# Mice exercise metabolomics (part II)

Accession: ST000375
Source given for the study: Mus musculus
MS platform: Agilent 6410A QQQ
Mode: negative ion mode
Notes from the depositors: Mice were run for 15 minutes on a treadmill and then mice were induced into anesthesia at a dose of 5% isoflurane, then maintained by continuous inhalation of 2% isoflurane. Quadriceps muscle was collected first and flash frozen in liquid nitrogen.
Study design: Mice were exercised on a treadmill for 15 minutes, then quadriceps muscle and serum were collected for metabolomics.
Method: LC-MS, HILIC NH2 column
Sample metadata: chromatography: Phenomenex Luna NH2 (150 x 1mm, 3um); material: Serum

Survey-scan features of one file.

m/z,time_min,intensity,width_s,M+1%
271.004,7.90,2.6e4,20,8
521.033,7.94,1.3e4,21,17
537.006,7.94,4.6e3,18,13
628.175,7.95,1.2e4,55,-
646.048,7.95,5.3e3,18,20
771.062,7.97,9.8e3,24,-
896.077,8.02,9.2e3,22,30
1021.092,8.02,6.0e3,51,-
1146.107,8.02,4.6e3,47,-
771.478,8.07,6.5e3,23,100
117.056,8.10,9.0e3,11,-
772.483,8.14,6.1e3,23,41
1189.129,8.24,7.8e3,26,36
501.048,8.25,4.5e4,37,14
626.062,8.25,2.4e4,37,-
760.485,8.25,4.3e3,21,84
625.067,8.27,1.5e4,36,-
249.022,8.29,2.5e5,32,7
500.053,8.29,2.9e4,38,-
1127.124,8.29,1.3e4,28,61
1189.629,8.29,6.0e3,28,34
124.007,8.30,2.9e6,30,3
874.096,8.30,1.9e5,31,26
1186.631,8.30,2.2e4,26,-
374.036,8.30,2.1e4,36,-
1124.624,8.30,1.6e4,27,97
749.080,8.32,1.6e5,34,20
624.065,8.32,8.7e4,35,-
1124.125,8.32,7.9e4,27,54
1061.616,8.32,2.1e4,25,65
747.478,8.32,1.8e4,21,89
1187.132,8.32,1.5e4,25,181
499.051,8.34,2.2e5,37,-
999.110,8.34,7.9e4,30,33
79.958,8.34,1.8e4,31,-
878.090,8.34,1.2e4,33,-
1003.109,8.34,6.6e3,30,-
127.007,8.34,4.2e3,34,-
937.102,8.34,4.2e3,26,164
936.601,8.35,7.5e3,27,-
753.075,8.39,7.3e3,35,-
734.469,8.39,4.3e3,23,95
735.476,8.49,6.1e3,30,86
749.489,8.52,1.0e4,29,-
166.017,8.55,1.7e4,10,-
118.051,8.60,6.8e3,20,-
736.484,8.60,6.6e3,32,-
174.088,8.64,1.2e4,22,-
131.082,8.64,1.0e4,25,9
152.002,8.67,1.3e4,12,7
749.995,8.69,4.4e3,21,67
196.029,8.70,2.7e4,13,8
736.987,8.70,4.9e3,35,-
271.004,8.72,2.5e4,34,-
286.978,8.72,6.5e3,34,-
178.018,8.74,8.0e3,12,-
723.478,8.77,1.6e4,26,90
737.492,8.85,6.3e3,37,78
125.001,8.87,1.9e4,13,-
128.038,8.87,5.8e3,25,-
292.059,8.89,4.8e3,24,13
710.470,8.89,4.3e3,28,-
145.063,8.90,2.0e5,24,7
724.485,8.92,1.7e4,39,-
127.052,8.94,1.7e4,24,-
724.987,8.97,1.3e4,35,-
255.233,8.97,6.1e3,99,-
203.022,9.00,4.3e3,26,10
711.477,9.02,5.1e3,33,87
261.135,9.04,1.7e4,19,13
181.967,9.07,4.5e3,44,-
725.491,9.09,1.1e4,42,64
966.001,9.18,4.9e3,250,-
175.044,9.22,1.1e4,92,-
248.973,9.32,6.1e3,224,-
524.299,9.45,4.8e3,11,-
261.057,9.50,6.2e3,30,-
568.269,9.52,7.6e3,11,35
247.042,9.53,2.4e4,30,13
283.085,9.63,5.6e3,11,-
154.062,9.65,5.4e4,19,8
208.935,9.65,4.4e3,16,-
247.117,9.70,7.3e3,8,14
113.036,9.70,4.1e3,14,-
131.046,9.72,2.0e4,16,7
202.053,9.72,8.2e3,8,-
309.082,9.73,4.5e3,11,-
270.977,9.75,7.9e3,11,16
270.975,9.77,7.2e3,12,-
298.990,9.77,6.6e3,13,-
288.986,9.77,5.2e3,11,-
114.024,9.80,6.1e3,26,-
221.012,9.82,3.4e4,22,13
115.021,9.85,2.1e4,26,5
148.990,9.85,4.5e3,20,-
214.048,9.90,4.3e3,20,-
187.043,9.92,5.0e5,24,7
186.046,9.93,1.1e5,24,-
89.025,9.97,5.0e3,22,9
201.039,9.98,2.0e4,15,7
293.034,10.02,2.4e4,15,16
313.048,10.05,4.8e3,25,-
1010.028,10.07,2.5e4,17,23
517.194,10.10,1.4e4,16,28
351.129,10.10,1.2e4,13,18
479.237,10.12,1.6e5,14,23
166.099,10.12,1.3e4,19,-
1026.431,10.12,4.4e3,13,34
239.116,10.13,9.1e5,19,12
779.298,10.13,6.7e3,16,37
501.220,10.15,1.5e5,16,24
168.078,10.15,2.5e4,20,-
195.125,10.15,1.6e4,18,13
763.324,10.17,3.4e4,15,37
1025.428,10.18,8.5e3,14,-
386.112,10.18,4.4e3,25,-
261.097,10.20,6.2e3,25,17
321.118,10.20,6.1e3,18,22
232.071,10.22,4.5e3,22,-
821.282,10.23,5.3e3,17,36
559.178,10.25,1.4e4,23,25
297.074,10.27,5.1e4,33,14
617.136,10.30,4.3e3,17,27
355.032,10.35,9.1e3,23,16
218.104,10.37,5.5e4,11,12
254.080,10.37,4.7e3,11,-
128.036,10.50,1.5e4,10,7
146.047,10.73,6.4e3,11,-
207.072,10.78,5.4e3,36,-
141.018,10.85,2.0e4,95,-
247.042,10.87,5.9e3,37,-
59.015,10.93,5.8e3,93,-
341.017,11.05,1.1e4,26,11
225.101,11.10,6.2e5,16,10
283.059,11.10,6.0e4,20,11
247.081,11.10,2.5e4,17,12
721.276,11.10,1.7e4,10,39
181.110,11.10,1.6e4,16,11
307.103,11.10,1.3e4,15,15
473.188,11.12,8.8e4,12,22
451.206,11.12,2.3e4,11,22
531.147,11.12,2.2e4,14,25
779.235,11.12,8.8e3,11,38
305.041,11.12,7.5e3,20,-
969.364,11.12,4.3e3,10,54
154.063,11.13,1.8e4,17,-
589.105,11.13,7.3e3,15,-
591.102,11.13,5.0e3,17,26
285.057,11.15,2.0e4,21,-
343.014,11.18,7.9e3,25,-
173.105,11.30,4.2e3,52,-
247.043,11.48,6.8e3,6,-
135.031,11.58,8.4e3,19,6
203.104,11.78,5.2e3,11,12
245.045,11.83,5.2e3,12,-
249.038,11.83,4.2e3,41,-
697.489,11.90,4.9e3,11,46
179.058,11.90,4.5e3,14,-
286.062,12.07,5.2e3,15,13
208.935,12.08,6.3e3,49,-
673.481,12.18,4.7e3,14,38
151.027,12.20,4.5e4,15,8
669.458,12.22,1.6e4,11,41
232.926,12.35,5.3e3,47,-
980.016,12.38,6.8e4,135,22
966.000,12.38,9.1e3,107,28
655.443,12.38,5.7e3,10,43
805.985,12.40,8.4e3,10,14
290.089,12.40,6.5e3,11,-
145.099,12.40,4.6e3,16,-
225.107,12.45,5.2e3,5,-
145.105,12.47,4.9e3,6,-
966.001,12.57,7.1e3,425,-
247.042,12.58,1.4e4,46,-
225.100,12.62,4.4e3,12,13
324.093,12.62,4.2e3,9,-
175.044,12.68,6.3e3,26,-
249.039,12.73,6.0e3,46,14
255.235,12.73,4.9e3,208,-
197.809,12.77,4.5e3,96,-
232.925,12.85,6.6e3,22,-
210.933,12.88,4.4e3,46,-
172.959,12.92,4.1e3,96,-
207.071,13.00,4.1e3,96,16
208.936,13.10,8.6e3,46,-
286.913,13.10,5.1e3,46,17
189.990,13.20,4.5e3,9,-
132.032,13.22,7.4e4,8,5
167.023,13.28,1.9e4,9,-
168.029,13.35,9.4e3,11,8
146.048,13.37,2.5e5,8,6
128.037,13.37,2.7e4,9,7
204.005,13.37,8.8e3,10,8
331.056,13.37,7.7e3,6,-
315.082,13.37,7.6e3,7,16
184.003,13.38,6.0e3,10,8
540.054,13.55,1.8e4,10,21
662.102,13.55,7.9e3,10,29
249.038,13.60,5.1e3,34,-
248.974,13.67,4.5e3,100,-
